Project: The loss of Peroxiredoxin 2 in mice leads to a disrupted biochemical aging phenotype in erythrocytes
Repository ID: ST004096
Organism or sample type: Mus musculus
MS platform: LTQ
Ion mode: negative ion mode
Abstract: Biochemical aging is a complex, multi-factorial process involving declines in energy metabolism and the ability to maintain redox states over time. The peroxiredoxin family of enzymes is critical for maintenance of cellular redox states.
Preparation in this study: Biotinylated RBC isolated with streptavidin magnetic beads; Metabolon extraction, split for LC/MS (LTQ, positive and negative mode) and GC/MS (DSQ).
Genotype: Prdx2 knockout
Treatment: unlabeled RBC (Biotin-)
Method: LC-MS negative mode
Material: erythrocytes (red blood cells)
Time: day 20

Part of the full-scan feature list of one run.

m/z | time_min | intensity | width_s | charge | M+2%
539.4 | 5.37 | 4.0e3 | 3 | - | -
616.4 | 5.37 | 3.7e3 | 5 | - | -
587.4 | 5.37 | 2.9e3 | 4 | - | -
265.3 | 5.38 | 1.3e4 | 2 | - | -
437.3 | 5.38 | 1.3e4 | 2 | - | -
475.0 | 5.38 | 1.0e4 | 3 | - | -
418.4 | 5.38 | 9.6e3 | 6 | - | -
515.1 | 5.38 | 4.8e3 | 3 | - | -
416.2 | 5.38 | 4.4e3 | 4 | - | -
493.6 | 5.38 | 4.3e3 | 3 | - | -
516.3 | 5.38 | 4.2e3 | 5 | - | -
822.5 | 5.38 | 3.9e3 | 6 | - | -
264.3 | 5.38 | 2.6e3 | 2 | - | -
674.1 | 5.39 | 9.9e3 | 2 | 1 | -
323.4 | 5.39 | 8.4e3 | 3 | - | -
438.4 | 5.39 | 8.2e3 | 4 | - | -
200.3 | 5.39 | 7.0e3 | 13 | - | -
472.3 | 5.39 | 6.4e3 | 6 | - | -
656.7 | 5.39 | 5.4e3 | 3 | - | -
193.2 | 5.39 | 4.7e3 | 13 | - | -
667.4 | 5.39 | 4.3e3 | 3 | - | -
536.4 | 5.39 | 4.0e3 | 4 | - | -
535.3 | 5.39 | 3.7e3 | 7 | - | -
901.4 | 5.39 | 2.9e3 | 3 | - | -
824.5 | 5.39 | 2.6e3 | 4 | - | -
595.3 | 5.39 | 1.0e4 | 4 | - | -
519.6 | 5.39 | 9.9e3 | 5 | - | -
487.4 | 5.39 | 9.5e3 | 2 | - | -
335.2 | 5.39 | 9.1e3 | 3 | - | -
566.3 | 5.39 | 7.3e3 | 2 | - | -
528.4 | 5.39 | 6.1e3 | 3 | - | -
845.4 | 5.39 | 5.9e3 | 3 | - | -
442.7 | 5.39 | 5.2e3 | 3 | - | -
665.5 | 5.39 | 4.9e3 | 3 | - | -
836.2 | 5.39 | 4.1e3 | 6 | - | -
808.1 | 5.39 | 3.7e3 | 4 | - | -
638.9 | 5.39 | 3.5e3 | 2 | - | -
262.2 | 5.39 | 2.6e3 | 3 | - | -
399.4 | 5.40 | 1.3e4 | 2 | - | -
425.3 | 5.40 | 1.2e4 | 6 | - | -
